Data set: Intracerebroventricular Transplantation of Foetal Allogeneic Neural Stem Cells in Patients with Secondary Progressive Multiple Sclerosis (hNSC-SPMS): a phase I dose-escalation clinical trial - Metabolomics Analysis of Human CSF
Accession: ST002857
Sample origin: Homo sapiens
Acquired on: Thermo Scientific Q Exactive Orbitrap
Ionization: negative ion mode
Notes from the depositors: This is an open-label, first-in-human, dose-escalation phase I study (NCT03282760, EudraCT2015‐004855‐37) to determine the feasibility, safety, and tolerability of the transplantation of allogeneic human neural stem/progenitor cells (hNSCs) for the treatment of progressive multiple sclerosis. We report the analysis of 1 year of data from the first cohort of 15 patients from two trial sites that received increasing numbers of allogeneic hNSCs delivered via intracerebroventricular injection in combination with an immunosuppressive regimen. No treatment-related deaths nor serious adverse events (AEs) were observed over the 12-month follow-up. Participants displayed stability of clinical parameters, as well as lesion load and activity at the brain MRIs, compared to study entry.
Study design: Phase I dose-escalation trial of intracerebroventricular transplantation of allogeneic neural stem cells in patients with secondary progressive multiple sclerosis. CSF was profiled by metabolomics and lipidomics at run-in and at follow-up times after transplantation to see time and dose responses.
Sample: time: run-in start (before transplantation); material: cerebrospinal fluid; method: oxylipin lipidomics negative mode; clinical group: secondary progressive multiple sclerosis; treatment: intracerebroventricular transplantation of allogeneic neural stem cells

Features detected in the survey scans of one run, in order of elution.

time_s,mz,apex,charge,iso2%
42,566.716,1.6e5,-,-
42,687.491,1.6e5,-,-
42,791.428,1.4e5,-,-
42,762.447,1.4e5,-,-
42,559.593,1.3e5,-,-
43,614.646,3.0e5,-,-
43,185.993,3.0e5,-,-
43,556.687,3.0e5,-,-
43,554.691,2.9e5,-,-
43,630.533,2.7e5,-,-
43,768.437,2.4e5,-,-
43,773.428,1.9e5,-,-
43,575.107,1.9e5,-,-
43,248.978,1.7e5,-,-
43,115.039,1.7e5,-,-
43,730.563,1.6e5,-,-
43,772.430,1.5e5,-,-
43,197.067,1.4e5,-,-
43,334.882,1.2e5,-,-
43,596.622,1.2e5,-,-
43,256.059,1.1e5,-,-
43,425.071,1.1e5,-,-
43,209.066,2.5e5,-,-
43,279.039,2.2e5,-,-
43,709.482,1.8e5,-,-
43,132.056,1.6e5,-,-
43,508.757,1.6e5,-,-
43,247.044,1.3e5,-,-
43,592.674,1.7e5,-,-
43,148.051,1.6e5,-,-
43,648.636,1.4e5,-,-
43,586.683,1.2e5,-,-
43,122.035,1.0e5,-,-
43,143.034,2.9e5,-,-
43,298.887,1.9e5,-,-
43,354.849,1.6e5,-,-
43,412.807,1.6e5,-,-
43,352.774,1.6e5,-,-
43,414.805,1.5e5,-,-
43,131.034,1.5e5,-,-
43,356.846,1.5e5,-,-
43,151.060,1.3e5,-,-
43,176.900,1.3e5,-,-
43,791.465,1.3e5,-,-
43,130.943,1.1e5,-,-
43,793.463,1.1e5,-,-
43,163.024,9.4e4,-,-
44,120.055,2.5e5,-,-
44,134.035,1.5e5,-,-
44,410.732,9.7e4,-,-
44,125.034,7.9e4,-,-
44,115.919,1.1e5,-,-
44,786.601,7.9e4,-,-
44,743.452,7.9e4,-,-
44,649.127,6.8e4,-,-
45,154.061,2.4e5,-,-
45,197.022,2.3e5,-,-
45,789.468,1.6e5,-,-
45,136.050,1.5e5,-,-
45,787.470,1.5e5,-,-
45,166.834,1.3e5,-,-
45,306.762,1.1e5,-,-
45,629.533,1.1e5,-,-
45,563.586,1.1e5,-,-
45,244.809,8.8e4,-,-
45,688.489,7.9e4,-,-
45,775.427,7.1e4,-,-
45,241.012,2.1e5,-,-
45,168.835,1.6e5,-,-
45,201.034,1.5e5,-,-
45,748.444,7.4e4,-,-
45,470.688,7.1e4,-,-
45,308.759,5.6e4,-,-
45,339.898,2.8e5,-,-
45,257.819,2.7e5,-,-
45,341.895,2.6e5,-,-
45,170.832,2.3e5,-,-
45,272.992,1.9e5,-,-
45,255.840,1.2e5,-,-
45,172.829,1.1e5,-,-
45,267.944,1.0e5,-,-
45,343.892,8.8e4,-,-
45,412.729,5.8e4,-,-
45,243.009,5.6e4,-,-
45,524.598,4.7e4,-,-
46,255.822,2.2e5,-,-
46,197.031,1.1e5,-,-
46,253.843,1.0e5,-,-
46,180.859,7.7e4,-,-
46,221.842,6.9e4,-,-
46,440.846,6.0e4,-,-
46,322.932,5.0e4,-,-
46,177.859,4.6e4,-,-
46,253.010,4.0e4,-,-
46,274.988,1.4e5,-,-
46,566.779,1.3e5,-,-
46,564.781,1.3e5,-,-
46,137.891,1.2e5,-,-
46,267.073,9.4e4,-,-
46,436.660,7.3e4,-,-
